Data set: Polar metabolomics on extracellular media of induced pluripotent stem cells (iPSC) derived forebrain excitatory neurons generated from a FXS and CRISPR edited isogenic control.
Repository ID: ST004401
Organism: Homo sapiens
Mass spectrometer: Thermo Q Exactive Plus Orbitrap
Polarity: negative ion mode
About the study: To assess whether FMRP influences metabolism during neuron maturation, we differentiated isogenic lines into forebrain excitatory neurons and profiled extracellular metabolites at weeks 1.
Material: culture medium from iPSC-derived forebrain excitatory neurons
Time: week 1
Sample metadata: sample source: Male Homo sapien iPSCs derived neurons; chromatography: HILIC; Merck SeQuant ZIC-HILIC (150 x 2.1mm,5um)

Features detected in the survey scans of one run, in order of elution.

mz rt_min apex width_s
311.912 7.56 8.9e4 12
174.860 7.56 7.6e4 19
197.957 7.56 7.5e4 13
329.923 7.56 7.4e4 10
140.871 7.56 6.6e4 13
178.858 7.56 6.5e4 19
170.828 7.56 6.1e4 14
211.931 7.56 5.9e4 16
128.899 7.56 4.9e4 20
259.985 7.56 3.9e4 9
212.928 7.56 3.8e4 13
260.998 7.56 9.8e4 10
198.954 7.58 2.5e5 14
136.876 7.58 2.3e5 14
274.094 7.58 1.6e5 10
188.092 7.58 1.5e5 13
175.024 7.58 1.4e5 14
120.019 7.58 1.4e5 16
117.020 7.58 1.0e5 14
350.050 7.58 8.7e4 7
150.886 7.58 8.6e4 19
137.046 7.58 8.5e4 9
94.003 7.58 8.1e4 9
248.114 7.58 8.1e4 10
135.894 7.58 6.8e4 27
201.089 7.58 6.3e4 9
252.942 7.58 6.3e4 10
158.054 7.58 5.6e4 9
149.054 7.58 5.3e4 9
149.035 7.58 5.1e4 16
168.041 7.58 4.3e4 6
187.073 7.58 4.2e4 9
285.111 7.58 3.7e4 4
314.073 7.58 3.6e4 7
220.101 7.58 3.2e4 4
221.067 7.58 3.2e4 12
306.120 7.58 4.0e4 14
212.093 7.60 1.6e5 16
148.863 7.60 1.4e5 10
158.081 7.60 1.3e5 27
180.859 7.60 1.2e5 19
406.903 7.60 1.0e5 12
152.883 7.60 1.0e5 17
238.072 7.60 8.5e4 13
126.902 7.60 7.8e4 19
103.002 7.60 6.8e4 9
182.046 7.60 6.7e4 6
115.029 7.60 5.7e4 7
176.858 7.60 5.1e4 19
210.842 7.60 5.0e4 10
260.787 7.60 4.6e4 10
234.100 7.60 4.6e4 6
414.129 7.60 4.5e4 9
117.045 7.60 4.2e4 10
304.016 7.60 3.8e4 6
263.105 7.60 3.5e4 4
347.891 7.60 3.3e4 12
78.958 7.60 3.1e4 6
154.880 7.60 3.0e4 6
377.086 7.61 2.0e5 25
310.902 7.61 1.3e5 12
364.889 7.61 1.3e5 12
233.924 7.61 1.2e5 13
292.892 7.61 1.1e5 10
134.883 7.63 2.9e5 10
246.057 7.63 2.5e5 17
96.921 7.63 1.8e5 14
287.912 7.63 1.1e5 13
234.921 7.63 1.1e5 12
370.869 7.63 8.7e4 9
177.859 7.63 8.6e4 19
218.104 7.63 8.6e4 20
198.808 7.63 7.5e4 17
214.048 7.63 6.7e4 14
197.083 7.63 6.4e4 9
204.825 7.63 5.9e4 7
264.781 7.63 5.4e4 9
288.877 7.63 5.4e4 10
292.121 7.63 5.3e4 10
340.104 7.63 4.0e4 12
328.925 7.63 3.4e4 12
221.104 7.63 3.4e4 7
352.047 7.63 3.4e4 9
292.131 7.63 3.1e4 6
363.023 7.63 1.3e5 11
379.083 7.63 8.5e4 19
284.049 7.65 2.8e5 12
110.925 7.65 1.1e5 17
268.801 7.65 1.1e5 13
348.888 7.65 1.0e5 11
248.054 7.65 9.8e4 16
154.946 7.65 8.5e4 16
135.944 7.65 8.3e4 119
268.902 7.65 7.5e4 13
366.886 7.65 7.2e4 12
262.784 7.65 7.0e4 10
192.051 7.65 6.3e4 9
266.804 7.65 6.0e4 14
362.027 7.65 4.7e4 13
182.861 7.65 4.5e4 19
378.090 7.65 4.2e4 12
126.030 7.65 3.9e4 12
267.035 7.65 3.3e4 13
346.891 7.66 1.9e5 12
338.050 7.66 1.3e5 7
346.879 7.66 4.0e4 10
206.072 7.68 1.2e5 12
136.862 7.68 9.6e4 32
140.045 7.68 8.0e4 19
270.798 7.68 7.1e4 12
316.081 7.68 6.9e4 8
102.018 7.68 5.5e4 17
201.801 7.68 4.2e4 12
153.030 7.68 4.2e4 9
84.044 7.68 3.9e4 12
290.906 7.68 3.8e4 13
270.899 7.68 3.6e4 14
376.024 7.68 3.5e4 6
192.066 7.68 3.4e4 16
112.998 7.68 3.4e4 10
384.078 7.68 3.0e4 10
289.909 7.68 4.4e4 14
374.027 7.68 3.5e4 9
152.871 7.70 2.9e5 20
116.034 7.70 1.7e5 20
218.067 7.70 9.9e4 20
129.018 7.70 8.8e4 13
220.083 7.70 3.8e4 6
110.060 7.70 3.3e4 7
170.832 7.72 2.4e5 30
160.841 7.72 2.3e5 25
134.864 7.72 2.2e5 29
162.838 7.72 2.2e5 23
117.018 7.72 1.3e5 19
211.973 7.72 7.3e4 9
213.971 7.72 6.8e4 7
130.929 7.72 6.0e4 33
98.060 7.72 6.0e4 17
174.828 7.72 5.8e4 27
187.097 7.72 5.7e4 26
163.039 7.72 5.0e4 35
227.951 7.72 4.2e4 9
161.008 7.72 3.0e4 7
74.023 7.75 2.6e5 76
161.064 7.75 1.6e5 13
172.829 7.75 1.3e5 27
206.103 7.75 6.6e4 12
219.034 7.75 5.6e4 20
319.007 7.75 3.9e4 8
88.003 7.75 3.5e4 12
396.021 7.75 7.0e4 8
345.080 7.75 5.9e4 13
398.018 7.75 4.7e4 9
561.215 7.75 3.8e4 9
371.137 7.77 1.1e5 9
172.035 7.77 8.5e4 17
370.140 7.77 4.6e4 5
583.198 7.77 4.5e4 9
280.120 7.77 3.6e4 6
128.932 7.80 2.8e5 7
175.996 7.80 5.0e4 6
248.919 7.82 9.6e4 9
295.056 7.82 8.1e4 7
115.029 7.82 4.1e4 6
185.154 7.82 3.5e4 9
178.006 7.84 1.7e5 10
246.922 7.84 1.2e5 12
368.125 7.84 9.2e4 11
293.010 7.84 7.1e4 9
253.915 7.84 4.9e4 9
311.033 7.84 4.3e4 7
329.006 7.84 4.1e4 12
210.945 7.84 4.0e4 9
244.067 7.84 3.9e4 6
119.946 7.84 3.8e4 6
172.957 7.84 3.2e4 9
436.096 7.84 3.2e4 9
317.050 7.85 5.7e4 7
251.918 7.85 3.0e4 7
156.066 7.87 3.6e4 10
421.144 7.87 9.7e4 9
238.128 7.89 8.4e4 33
135.030 7.89 7.3e4 7
118.004 7.89 5.8e4 6
219.088 7.89 4.2e4 17
331.002 7.89 4.0e4 10
123.901 7.89 4.0e4 6
452.074 7.89 3.4e4 7
330.004 7.90 6.3e4 9
118.054 7.92 2.5e5 13
378.137 7.92 1.8e5 11
329.139 7.92 7.3e4 12
193.065 7.92 7.0e4 12
308.116 7.92 5.8e4 12
94.037 7.92 4.4e4 16
439.142 7.92 3.5e4 17
220.101 7.92 3.4e4 4
267.066 7.92 4.6e4 16
414.083 7.92 4.4e4 12
158.043 7.94 1.3e5 17
535.156 7.94 5.5e4 10
553.129 7.94 5.3e4 9
275.065 7.94 3.6e4 10
400.132 7.94 1.5e5 11
460.168 7.94 1.0e5 13
519.178 7.94 7.5e4 11
400.119 7.94 3.6e4 13
108.019 7.96 2.6e5 10
237.091 7.96 2.4e5 30
295.097 7.96 1.8e5 9
196.062 7.96 1.7e5 6
207.080 7.96 1.5e5 14
394.115 7.96 1.4e5 10
135.055 7.96 1.3e5 12
293.029 7.96 1.3e5 9
191.057 7.96 1.3e5 6
89.013 7.96 1.1e5 43
159.030 7.96 1.0e5 7
169.051 7.96 9.8e4 7
75.027 7.96 9.2e4 10
142.040 7.96 9.1e4 6
164.082 7.96 9.0e4 13
117.020 7.96 8.9e4 12
199.062 7.96 8.8e4 12
199.073 7.96 7.6e4 14
158.030 7.96 7.3e4 17
174.008 7.96 7.0e4 16
295.025 7.96 6.6e4 9
422.114 7.96 6.5e4 12
252.100 7.96 6.2e4 5
182.046 7.96 5.8e4 10
292.017 7.96 5.3e4 16
261.067 7.96 5.2e4 10
117.045 7.96 5.2e4 7
227.068 7.96 5.1e4 4
100.003 7.96 5.1e4 17
131.043 7.96 4.9e4 10
94.040 7.96 4.8e4 12
416.097 7.96 4.8e4 13
211.097 7.96 4.4e4 14
222.078 7.96 4.4e4 6
240.100 7.96 4.3e4 4
112.050 7.96 4.2e4 24
187.081 7.96 4.2e4 6
189.041 7.96 4.1e4 6
413.085 7.96 3.9e4 10
96.044 7.96 3.8e4 10
215.056 7.96 3.7e4 10
172.070 7.96 3.7e4 10
215.068 7.96 3.7e4 13
285.111 7.96 3.6e4 4
234.099 7.96 3.5e4 4
245.095 7.96 3.5e4 10
245.115 7.96 3.4e4 4
97.162 7.96 3.4e4 6
231.100 7.96 3.3e4 4
304.134 7.96 3.3e4 7
221.067 7.96 3.3e4 6
412.088 7.97 1.2e5 10
307.095 7.97 3.5e4 16
110.035 7.99 2.8e5 12
138.066 7.99 1.9e5 14
123.019 7.99 1.5e5 10
94.003 7.99 1.4e5 10
122.063 7.99 1.3e5 13
281.073 7.99 1.3e5 14
119.034 7.99 1.2e5 13
135.030 7.99 9.2e4 10
140.046 7.99 7.5e4 14
177.041 7.99 7.3e4 13
176.082 7.99 6.6e4 29
98.035 7.99 6.1e4 12
167.057 7.99 6.0e4 16
115.050 7.99 6.0e4 9
126.019 7.99 5.9e4 10
137.046 7.99 5.7e4 13
265.148 7.99 4.8e4 29
190.062 7.99 4.7e4 9
108.032 7.99 4.5e4 13
197.082 7.99 4.4e4 13
90.932 7.99 4.1e4 17
155.045 7.99 4.0e4 6
436.139 7.99 3.9e4 9
300.119 7.99 1.4e5 14
275.057 7.99 7.4e4 16
580.183 7.99 3.2e4 16
71.012 8.01 2.9e5 14
119.047 8.01 1.7e5 14
305.104 8.01 1.4e5 13
340.071 8.01 5.2e4 13
303.055 8.01 3.7e4 9
144.044 8.01 3.1e4 12
227.107 8.01 3.1e4 3
200.053 8.04 1.7e5 16
182.963 8.04 6.2e4 33
298.128 8.04 3.8e4 10
390.137 8.04 3.8e4 6
262.094 8.04 3.6e4 18
297.153 8.04 3.6e4 32
213.186 8.04 3.3e4 7
271.091 8.06 1.8e5 9
307.104 8.06 8.9e4 19
118.009 8.06 7.9e4 6
135.970 8.06 6.0e4 64
211.097 8.06 5.9e4 25
329.040 8.06 5.3e4 13
123.901 8.06 4.7e4 10
297.038 8.06 3.8e4 7
281.061 8.06 3.4e4 13
317.085 8.06 3.8e4 10
212.053 8.08 1.2e5 16
154.054 8.08 5.9e4 6
139.006 8.08 5.7e4 33
180.066 8.08 4.3e4 52
200.041 8.08 3.4e4 12
283.030 8.11 1.0e5 20
118.056 8.11 9.7e4 16
316.115 8.11 8.5e4 29
170.081 8.11 4.4e4 16
90.026 8.11 4.2e4 27
296.106 8.11 3.0e4 10
119.034 8.13 1.6e5 20
180.033 8.13 6.2e4 16
133.991 8.13 3.5e4 10
124.006 8.16 1.8e5 6
154.055 8.16 1.1e5 9
92.046 8.16 6.7e4 12
401.041 8.16 4.9e4 36
117.055 8.16 3.4e4 7
93.045 8.18 2.8e5 10
176.043 8.18 2.6e5 16
169.097 8.18 2.4e5 27
143.034 8.18 2.3e5 26
547.170 8.18 1.5e5 15
192.051 8.18 1.1e5 33
399.046 8.18 9.9e4 40
99.008 8.18 7.9e4 37
349.162 8.18 6.7e4 14
196.072 8.18 5.3e4 29
115.050 8.18 4.0e4 9
546.173 8.18 4.0e4 16
258.047 8.18 3.9e4 7
308.118 8.18 5.4e4 13
401.076 8.18 3.7e4 14
75.007 8.20 2.5e5 84
110.071 8.20 2.3e5 22
242.052 8.20 2.1e5 8
176.056 8.20 1.7e5 29
155.058 8.20 1.7e5 22
108.056 8.20 1.5e5 36
94.003 8.20 1.3e5 9
187.072 8.20 1.3e5 12
135.030 8.20 8.0e4 10
94.040 8.20 7.6e4 6
76.003 8.20 7.5e4 7
104.024 8.20 7.4e4 10
286.102 8.20 7.1e4 10
97.028 8.20 6.4e4 35
417.189 8.20 6.4e4 23
98.035 8.20 6.0e4 6
137.046 8.20 5.9e4 7
84.019 8.20 5.4e4 7
201.089 8.20 5.1e4 10
126.030 8.20 3.3e4 7
359.120 8.21 6.2e4 13
137.035 8.23 2.8e5 25
331.114 8.23 2.6e5 16
160.081 8.23 1.7e5 22
120.019 8.23 1.0e5 25
117.020 8.23 1.0e5 23
95.013 8.23 8.3e4 32
162.048 8.23 8.0e4 20
126.055 8.23 6.3e4 69
148.062 8.23 6.1e4 17
135.019 8.23 5.9e4 35
220.101 8.23 4.5e4 20
335.129 8.23 4.1e4 10
172.070 8.23 4.0e4 19
141.066 8.23 3.7e4 7
195.050 8.25 2.1e5 17
125.023 8.25 1.6e5 25
154.055 8.25 9.7e4 13
83.013 8.25 8.3e4 27
145.066 8.25 7.7e4 12
108.044 8.25 7.6e4 52
114.027 8.25 7.0e4 22
197.083 8.25 6.9e4 12
132.039 8.25 6.7e4 12
215.093 8.25 6.7e4 19
203.057 8.25 6.1e4 45
170.046 8.25 6.0e4 32
158.054 8.25 5.9e4 16
190.062 8.25 5.6e4 16
246.100 8.25 5.1e4 16
269.116 8.25 4.8e4 23
122.071 8.25 4.5e4 16
218.104 8.25 4.4e4 16
153.030 8.25 4.4e4 10
366.049 8.25 3.9e4 26
344.095 8.25 3.9e4 18
